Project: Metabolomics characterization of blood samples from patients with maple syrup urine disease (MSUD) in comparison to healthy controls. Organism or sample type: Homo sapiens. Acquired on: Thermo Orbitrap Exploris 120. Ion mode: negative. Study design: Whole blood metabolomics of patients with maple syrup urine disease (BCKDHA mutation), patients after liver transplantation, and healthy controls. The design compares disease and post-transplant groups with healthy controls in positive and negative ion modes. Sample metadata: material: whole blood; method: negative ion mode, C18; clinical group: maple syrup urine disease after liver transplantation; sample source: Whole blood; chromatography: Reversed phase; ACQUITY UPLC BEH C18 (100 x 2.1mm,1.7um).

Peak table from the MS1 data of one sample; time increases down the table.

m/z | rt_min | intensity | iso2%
249.0779 | 1.94 | 4.0e5 | -
519.1494 | 1.94 | 2.7e5 | -
538.9488 | 1.94 | 8.6e4 | -
496.9379 | 1.94 | 7.5e4 | -
745.2248 | 1.94 | 7.1e4 | -
371.2438 | 1.94 | 5.6e4 | -
297.0473 | 1.94 | 5.0e4 | -
208.0978 | 1.94 | 4.3e4 | -
447.1345 | 1.95 | 6.9e5 | -
177.9682 | 1.95 | 2.7e5 | -
99.9257 | 1.95 | 1.7e5 | -
217.8539 | 1.95 | 1.2e5 | -
193.0870 | 1.95 | 8.8e4 | -
283.1101 | 1.95 | 8.0e4 | -
244.9545 | 1.95 | 7.9e4 | -
655.1456 | 1.95 | 5.3e4 | -
112.0516 | 1.95 | 5.3e4 | -
614.1066 | 1.95 | 4.8e4 | -
449.1501 | 1.95 | 1.2e5 | -
243.9581 | 1.95 | 6.4e4 | -
157.9010 | 1.95 | 5.0e4 | -
98.9392 | 1.96 | 5.9e5 | -
198.8644 | 1.96 | 5.2e5 | -
445.1869 | 1.96 | 2.9e5 | -
277.1810 | 1.96 | 1.7e5 | -
224.0280 | 1.96 | 8.0e4 | -
202.8630 | 1.96 | 7.9e4 | -
169.1234 | 1.96 | 6.4e4 | -
291.0658 | 1.96 | 5.7e4 | -
269.1759 | 1.96 | 4.3e4 | -
223.0284 | 1.96 | 4.9e5 | -
240.0592 | 1.96 | 1.6e5 | -
191.1078 | 1.96 | 9.2e4 | -
420.8741 | 1.96 | 7.8e4 | -
500.1667 | 1.96 | 6.4e4 | -
164.0420 | 1.96 | 5.9e4 | -
159.9192 | 1.96 | 5.8e4 | -
145.0293 | 1.96 | 5.7e4 | -
131.0136 | 1.96 | 5.3e4 | -
258.8643 | 1.96 | 1.8e5 | -
199.8646 | 1.96 | 7.0e4 | -
163.0398 | 1.96 | 6.0e4 | -
267.1602 | 1.96 | 4.7e4 | -
228.8750 | 1.97 | 2.7e5 | -
114.9493 | 1.97 | 1.8e5 | -
99.9257 | 1.97 | 1.7e5 | -
198.9043 | 1.97 | 1.4e5 | -
462.9635 | 1.97 | 1.4e5 | -
313.8531 | 1.97 | 8.1e4 | -
121.0314 | 1.97 | 7.6e4 | -
418.9737 | 1.97 | 7.5e4 | -
288.8312 | 1.97 | 4.6e4 | -
431.1713 | 1.97 | 4.3e4 | -
234.8199 | 1.97 | 4.2e4 | -
231.8696 | 1.97 | 6.6e5 | -
255.0878 | 1.97 | 4.9e5 | -
508.9590 | 1.97 | 3.1e5 | -
511.1831 | 1.97 | 2.1e5 | -
223.1340 | 1.97 | 1.5e5 | -
232.8676 | 1.97 | 1.4e5 | -
299.2229 | 1.97 | 1.2e5 | -
442.9980 | 1.97 | 1.0e5 | -
461.1819 | 1.97 | 9.1e4 | -
218.8773 | 1.97 | 8.7e4 | -
309.2072 | 1.97 | 8.2e4 | -
259.8644 | 1.97 | 6.7e4 | -
295.1551 | 1.97 | 4.6e4 | -
284.8777 | 1.98 | 2.0e5 | -
215.1653 | 1.98 | 1.8e5 | -
277.0501 | 1.98 | 1.1e5 | -
569.2364 | 1.98 | 6.7e4 | -
327.1352 | 1.98 | 6.3e4 | -
201.9575 | 1.98 | 4.3e4 | -
295.1088 | 1.98 | 9.4e4 | -
286.8341 | 1.98 | 8.0e4 | -
163.0375 | 1.98 | 5.0e4 | -
385.9641 | 1.98 | 4.1e4 | -
247.8924 | 1.99 | 1.5e5 | -
335.2229 | 1.99 | 1.3e5 | -
448.3069 | 1.99 | 8.9e4 | -
222.8408 | 1.99 | 7.3e4 | -
539.9488 | 1.99 | 7.0e4 | -
253.1809 | 1.99 | 6.4e4 | -
229.8752 | 1.99 | 5.0e4 | -
251.1653 | 1.99 | 4.7e4 | -
223.0823 | 1.99 | 4.4e4 | -
133.0268 | 1.99 | 4.3e4 | -
171.8853 | 1.99 | 2.3e5 | -
257.2122 | 1.99 | 1.6e5 | -
99.9257 | 1.99 | 1.5e5 | -
249.1496 | 1.99 | 1.2e5 | -
162.9138 | 1.99 | 1.1e5 | -
275.0575 | 1.99 | 8.9e4 | -
290.0695 | 1.99 | 6.5e4 | -
255.1602 | 1.99 | 6.4e4 | -
144.9406 | 1.99 | 5.0e4 | -
222.0771 | 1.99 | 4.1e4 | -
309.1345 | 2.00 | 1.8e5 | -
251.9930 | 2.00 | 8.1e4 | -
570.3416 | 2.00 | 7.1e4 | -
